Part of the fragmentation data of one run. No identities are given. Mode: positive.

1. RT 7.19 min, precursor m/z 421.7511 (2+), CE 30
strong (>30%): 89.0598 120.0807 133.0860 207.1133
medium (5-30%): 413.2389 87.0444 111.0445 607.3540 155.0702 151.0965 460.2885 243.1236 95.0491 361.2195 235.1072 413.7375 87.0553 287.1478 69.9863 228.1294 97.4239 86.0970 608.3589 713.9313 280.6420 73.0291 107.0694 62.1184 195.1235 85.5362 92.9891

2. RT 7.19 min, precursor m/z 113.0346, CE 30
strong (>30%): 107.0953 103.7763 74.1469 71.8752

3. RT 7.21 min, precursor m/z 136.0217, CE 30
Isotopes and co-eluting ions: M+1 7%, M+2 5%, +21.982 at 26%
strong (>30%): 136.0220 70.3311 67.0114 85.8319

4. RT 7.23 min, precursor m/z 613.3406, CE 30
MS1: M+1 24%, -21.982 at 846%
strong (>30%): 613.3412
weak (<5%): 70.0659 574.3005 159.0921 561.2347 142.9854 122.1603 329.6604 156.1169 86.0960

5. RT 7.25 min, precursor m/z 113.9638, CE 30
strong (>30%): 67.7686 67.7728 97.4284 97.4219
medium (5-30%): 63.8233 69.8840 84.9195 84.7922

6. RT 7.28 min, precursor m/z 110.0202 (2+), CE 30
strong (>30%): 97.4236 139.9386 99.0585 89.2019

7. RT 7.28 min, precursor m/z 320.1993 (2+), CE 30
strong (>30%): 89.0598 133.0858 103.0389 87.0443
medium (5-30%): 177.1118 303.1725 131.0704 59.0497 102.0676 103.0754 199.1253 162.0886 80.0548 473.2569 191.0915 221.1391 73.0291 184.1022 69.7190 228.1293 206.1147 235.1194
weak (<5%): 109.0572 97.4243 107.9803 195.1117 134.0899 147.0650 129.0539 90.0631 76.2056 99.7926 255.9285 283.1738 155.0999 80.3077

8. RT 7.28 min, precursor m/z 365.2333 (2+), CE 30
strong (>30%): 87.0442 89.0598
medium (5-30%): 133.0860 73.0289 347.7147 177.1121 80.0549 131.0702 221.1395 102.0676 199.1253 243.1505 59.0498
weak (<5%): 175.0963 348.2180 206.6315 88.0475 576.8738 377.3225 103.0388 134.0901 73.0652 459.2797 319.4075 221.6404 95.0147 219.1221 153.0358 124.0801 70.9405 144.4150 239.3467 422.1358 63.2355 55.2419

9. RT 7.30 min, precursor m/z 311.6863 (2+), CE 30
strong (>30%): 89.0598 133.0858 103.0390 87.0441
medium (5-30%): 73.0289 131.0704 177.1117 59.0497 109.0572 199.1250 184.1017 191.0911 147.0650 102.0675 103.0759 80.0548
weak (<5%): 221.1393 155.0990 129.0547 235.1171 130.0865 107.0705 206.1144 163.0966 151.0964 121.0863 70.6015 77.0598 170.6706 140.0762 134.0891 90.0633 175.0967 303.1732 85.0286 69.9094

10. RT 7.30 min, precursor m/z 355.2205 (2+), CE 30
strong (>30%): 87.0441 89.0597 133.0859 73.0288 338.1943
medium (5-30%): 339.2002 283.1760 69.0340 177.1114 338.6938 91.0572 101.0595 241.1355 103.0388 59.0497 219.1226 311.1704 197.1095 131.0701 73.0654 99.0440 111.0441 155.0702 263.1485
weak (<5%): 175.0966 499.2735 107.0700 195.1219 173.0821 151.0963 117.0909 239.1501 285.1621 122.0648 103.0748 182.0813

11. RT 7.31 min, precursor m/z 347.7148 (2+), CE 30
strong (>30%): 87.0441 89.0597 133.0858
medium (5-30%): 177.1117 73.0290 131.0701 90.0632 199.1247 80.0548 155.0989
weak (<5%): 113.0593 69.0342 59.0497 73.0652 175.0965 88.0475 102.0676 241.6368 219.1217 107.0696 103.0392 124.0806 645.7753 117.0911 324.0653 221.1395 67.0546 477.2059 570.9676 647.2328 272.9193 137.0582 134.0888 56.2182 312.2372 641.2583

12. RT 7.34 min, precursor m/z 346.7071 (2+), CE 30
strong (>30%): 89.0598 87.0442 133.0859
medium (5-30%): 69.0340 219.1230 99.0439 338.1940 111.0440 177.1120 68.3681 73.0289 175.0966 263.1492 241.1363 155.0701 131.0702 122.0650 543.3008 499.2724 173.1288 83.0495
weak (<5%): 197.1098 113.0596 129.0545 338.6955 59.0498 103.0389 221.1392 166.0916 72.0814 80.0549 97.4259 310.2004 241.6382 85.0288 263.6503

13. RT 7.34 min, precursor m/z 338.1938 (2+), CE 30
strong (>30%): 89.0598 87.0442 133.0859
medium (5-30%): 69.0341 99.0440 73.0288 111.0442 155.0704 101.0598 83.0496 177.1122 122.0651 131.0701 219.1236
weak (<5%): 59.0499 166.0910 129.0547 144.0784 214.1075 175.0968 125.0600 173.0815 107.0704 261.1326 90.0634 124.0756 117.0910 197.1093 241.1358 130.0863 455.2488 195.1236 100.0525 196.0980 80.0551 58.0420

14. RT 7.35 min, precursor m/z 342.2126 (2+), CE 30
strong (>30%): 59.0498 89.0598 325.2231 133.0860 117.0911 103.0391
medium (5-30%): 87.0442 103.0757 73.0291 297.1916 151.0968 177.1125 69.4438 175.1334 325.1856 209.1387 147.1019 80.0548 316.1793 221.1388 342.2112 316.6838 97.4266 199.1257 131.0702 120.0812 262.5087 109.0568
weak (<5%): 191.1279 102.0676 175.0962 176.4832 547.1517 67.8901 54.5776 66.3343

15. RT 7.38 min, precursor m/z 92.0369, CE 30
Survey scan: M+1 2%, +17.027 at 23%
strong (>30%): 67.9249 89.0023
medium (5-30%): 52.0188

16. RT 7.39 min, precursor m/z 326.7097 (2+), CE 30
strong (>30%): 89.0598 133.0859
medium (5-30%): 177.1122 73.0289 80.0548 102.0676 98.9842 199.1254 87.0442 221.1387 124.0807 155.0992
weak (<5%): 58.0420 318.1964 164.1042 459.2810 90.0630 146.0936 174.9921 107.0703 134.0893 130.0863 415.2538 503.3060 283.1758 131.0700 73.0653 243.1515 168.1068 111.0728 178.1157 239.1492 155.6006 251.0006 371.2272 318.6976

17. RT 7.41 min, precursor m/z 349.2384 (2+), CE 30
strong (>30%): 89.0597 133.0858
medium (5-30%): 177.1122 68.4671 87.0441 73.0287 97.4246 199.1256 98.0602 80.0548 103.0390
weak (<5%): 134.0891 255.4589 499.1534 102.0677 238.8158 107.0703 199.0967 56.6629 65.3663 77.5534 95.2940 180.1387 50.4446 73.0957 72.8297 67.7501

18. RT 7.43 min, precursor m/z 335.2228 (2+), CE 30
strong (>30%): 89.0598 133.0859
medium (5-30%): 318.1964 177.1121 80.0547 73.0289 102.0676 221.1385 199.1253 318.6982 155.0991 124.0807 87.0442 459.2795
weak (<5%): 503.3061 415.2541 58.0420 243.1518 90.0631 146.0939 164.1045 221.6404 134.0893 107.0702 73.0653 265.1654 296.1832 371.2279 111.0729 199.6269 131.0704 102.5693 283.1749 274.1700 327.2015 80.5563

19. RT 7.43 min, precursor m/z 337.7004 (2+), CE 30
strong (>30%): 89.0598 133.0859 525.2883
medium (5-30%): 481.2621 214.1072 87.0442 124.0755 569.3157 210.1152 196.0970 97.4226 188.1029 437.2356 232.1300 166.0901 86.0603 177.1123 101.0596 329.1872 97.4293 144.0768 131.0708 526.2937 657.3597 73.0289 482.2646 623.8411 103.1489 329.6885 283.1748 215.5492
weak (<5%): 67.0161 150.6219 59.0498 60.8019 51.6401

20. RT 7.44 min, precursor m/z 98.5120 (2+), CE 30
strong (>30%): 81.0701 79.0545
medium (5-30%): 68.2641 87.0040 113.9637 55.0549 131.9742 71.0496 53.0393 72.9377 70.0655 57.9353 97.0094 90.9478 88.0043 95.4478 70.3047
weak (<5%): 55.0018 68.1080 66.1781 71.8165 64.1154 63.6336

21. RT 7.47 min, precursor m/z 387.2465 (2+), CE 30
strong (>30%): 87.0441 89.0598 133.0859
medium (5-30%): 67.7964 369.7281 177.1117 97.4249 73.0289 131.0700 221.1390 80.0547 102.0673 175.0964 199.1252 59.0498 370.2263
weak (<5%): 113.0597 250.6562 90.0631 103.0387 73.0653 134.0895 228.6448 229.1459 88.0475 361.2152 243.1519 86.0963 229.6510 318.1967 201.1117 756.4628 772.2473 746.2361 107.0705 200.4780

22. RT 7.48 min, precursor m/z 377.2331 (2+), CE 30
strong (>30%): 89.0598 360.2064 133.0859 87.0441
medium (5-30%): 360.7075 69.0340 99.0441 111.0442 103.0390 177.1118 73.0288 241.1357 263.1496 86.0966 155.0703 219.1231 285.1625 197.1098 368.7207 73.0652 83.0495 257.1028 80.0547 131.0702 543.3046
weak (<5%): 122.0651 213.1599 175.0972 499.2761 70.0656 272.1548 369.2221 129.0545 316.1817 95.0490 199.1250

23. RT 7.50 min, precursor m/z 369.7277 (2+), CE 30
strong (>30%): 87.0441 89.0598 133.0859
medium (5-30%): 73.0289 177.1119 59.0498 221.1388 131.0702 80.0548 103.0391 360.7081
weak (<5%): 68.3854 101.0595 69.0341 88.0476 113.0592 199.1256 102.0677 97.4237 68.3814 73.0653 90.0632 175.0964 134.0894 95.0494 325.1499 353.1820 109.1012 182.0818 164.1048 107.0706 195.1229 146.0947 201.1118 130.0659 575.7583

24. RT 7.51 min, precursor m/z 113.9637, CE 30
strong (>30%): 68.3573 97.4237
medium (5-30%): 76.7537 89.3185 51.1095 52.0270 52.5944

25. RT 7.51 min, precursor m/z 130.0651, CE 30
strong (>30%): 97.4237
medium (5-30%): 119.8198

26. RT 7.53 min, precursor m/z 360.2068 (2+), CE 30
strong (>30%): 89.0598 87.0442 133.0860 69.0341
medium (5-30%): 99.0441 111.0440 177.1119 73.0289 83.0495 155.0704 97.4277 175.0968 122.0649 166.0915 129.0547 241.1358
weak (<5%): 219.1228 197.1100 100.0521 73.0653 131.0703 173.0809 144.0783 188.1043 210.1176 97.4210 80.0548 134.0895 78.0390 90.0633 58.0421 587.3242 499.2737 125.0593 360.2043 107.0703

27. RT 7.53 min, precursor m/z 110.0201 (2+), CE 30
strong (>30%): 68.1703 97.4230
medium (5-30%): 216.1976 83.3690 68.9249 193.1342 55.6210 82.3304 61.8301

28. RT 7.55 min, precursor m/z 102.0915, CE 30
strong (>30%): 72.9574 71.3614 97.4112

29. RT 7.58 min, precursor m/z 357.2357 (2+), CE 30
strong (>30%): 89.0597 133.0858 340.2093
medium (5-30%): 177.1121 73.0289 221.1384 80.0547 340.7110 199.1252 102.0675 243.1517 87.0441 124.0806 155.0990
weak (<5%): 503.3062 459.2795 58.0419 547.3328 90.0630 164.1044 199.6271 146.0937 134.0891 348.7227 265.1641 221.6398 107.0704 415.2534 73.0653 283.1756 243.6534 318.1960 111.0729 296.1831 341.2121 131.0704

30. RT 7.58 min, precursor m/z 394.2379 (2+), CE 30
strong (>30%): 70.0656
medium (5-30%): 229.1549 87.0441 559.3234 394.2396 89.0598 328.6924 84.0810 120.0809 103.0390 133.0858 560.3248 157.0974 412.2548 201.1233 72.0812 129.1016
weak (<5%): 314.6927 86.0968 329.1933 131.0698 367.7113 266.1690 230.1582 69.9679 97.4239 59.0498 185.0923 460.2541 226.1549 71.0691 229.1191 772.6759 385.2331 577.8369 190.0852

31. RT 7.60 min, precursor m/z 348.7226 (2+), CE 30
strong (>30%): 89.0597 133.0858
medium (5-30%): 177.1120 73.0288 80.0547 102.0675 199.1252 221.1384 340.2092 87.0441 155.0990 124.0806
weak (<5%): 58.0419 90.0629 243.1513 503.3059 459.2797 164.1043 146.0936 340.7110 134.0892 107.0703 73.0652 131.0701 547.3317 283.1749 199.6268 415.2543 221.6400 177.6137 130.0862 265.1649 111.0728 327.2013 239.1487 168.1069

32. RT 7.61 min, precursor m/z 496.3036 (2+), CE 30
strong (>30%): 89.0597 479.2777 133.0859
medium (5-30%): 479.7789 87.0442 111.0440 177.1121 95.0491 155.0705 73.0288 137.0596 151.0966 243.1220 239.1480 195.1222 199.0966 480.2820 97.4247 99.0437 457.2655 487.7928
weak (<5%): 107.0702 90.0628 781.4417 210.0757 113.0599 338.1939 81.0338 457.7631 83.0493 825.4655 131.0704 283.1742 360.2038 109.0649 241.1092

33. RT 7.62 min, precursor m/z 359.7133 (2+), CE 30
strong (>30%): 89.0598 525.2872 133.0858 569.3151
medium (5-30%): 351.2007 481.2622 68.3666 87.0442 210.1160 177.1128 188.1033 166.0907 144.0772 613.3396 351.7043 342.2129 97.4262 90.0633 570.3174 526.2906 437.2339 131.0704 232.1292 254.1438
weak (<5%): 221.1386 67.0162 344.5021 134.0897 682.6091 109.0576 166.5928 124.0762 344.1978 633.5353 73.0289 129.0550

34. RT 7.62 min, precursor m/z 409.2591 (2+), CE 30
strong (>30%): 87.0443 89.0598 133.0861
medium (5-30%): 391.7407 73.0289 177.1120 392.2424 102.0675 131.0701 80.0549 199.1259
weak (<5%): 221.1379 59.0497 562.3414 73.0651 243.1519 250.6585 101.0597 175.0970 228.6429 323.7734 169.4825 119.3409 61.8551 79.4550 110.1735

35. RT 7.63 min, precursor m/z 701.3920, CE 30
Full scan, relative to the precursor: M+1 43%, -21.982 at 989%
strong (>30%): 701.3937
weak (<5%): 77.9328 86.0969 77.9287 89.0598 87.0443 70.0656 439.8267 252.8617 590.4125 54.9853 110.0712 125.1631

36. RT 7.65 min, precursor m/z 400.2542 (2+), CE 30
strong (>30%): 87.0442 89.0598
medium (5-30%): 133.0859 73.0289 383.2275 101.0598 103.0390 131.0704 59.0499 177.1123 219.1233 382.7211
weak (<5%): 69.0340 327.2009 90.0632 221.1387 384.2332 103.0755 88.0477 355.1978 191.0920 325.1834 99.0444 73.0653 147.0656 391.2320 83.0493 111.0445 155.0998 117.0912 367.6299 124.0812 259.9416 107.0710

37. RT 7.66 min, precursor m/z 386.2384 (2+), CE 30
strong (>30%): 89.0598 59.0498 133.0860 87.0442 103.0389 369.2496
medium (5-30%): 73.0289 117.0910 177.1124 195.1226 103.0756 67.9002 360.2079 97.4260 80.0548 253.1643 221.1385 131.0705 102.0676 243.1512 311.2073 369.2094 147.0659 86.0966 67.9043 96.0554 360.7090 124.0812
weak (<5%): 199.1245 175.1328 370.2518 84.0812 57.0341 88.0758 438.7849 649.6867

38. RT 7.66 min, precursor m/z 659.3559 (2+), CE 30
strong (>30%): 229.1549 659.3569 226.1553 1089.5575
medium (5-30%): 157.0610 228.0983 129.1022 985.5725 333.1409 175.0710 159.0766 493.2902 1090.5625 120.0808 147.0763 650.3527 376.2244 246.1089 268.1297 181.0971 230.1579 157.0974 700.4368 315.1302 185.0922 986.5696 131.0815 757.4262 493.7903 472.2905 102.0552 129.0657 183.0766 592.3491 942.4921 650.8508

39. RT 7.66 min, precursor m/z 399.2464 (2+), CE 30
strong (>30%): 89.0598 87.0442 382.2199 133.0859
medium (5-30%): 382.7221 69.0340 73.0289 177.1122 111.0439 383.2271 219.1223 101.0598 103.0388 129.0552 99.0440 263.1487 68.2932 131.0702 285.1623 390.7315 241.1362 155.0703 71.0861 83.0496
weak (<5%): 543.2994 147.0654 59.0498 130.0867 144.0780 327.2017 587.3278 97.4226 283.1743 122.0652 197.1098 102.0677

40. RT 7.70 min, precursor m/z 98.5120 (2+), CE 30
strong (>30%): 81.0701 79.0545
medium (5-30%): 87.0043 113.9639 57.9354 53.0393 72.9376 55.0548 69.2575 96.0092 88.0044 70.0659 131.9742 71.0496 73.8261
weak (<5%): 134.8180 56.9653 111.2112

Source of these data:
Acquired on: Thermo Scientific Q Exactive Plus
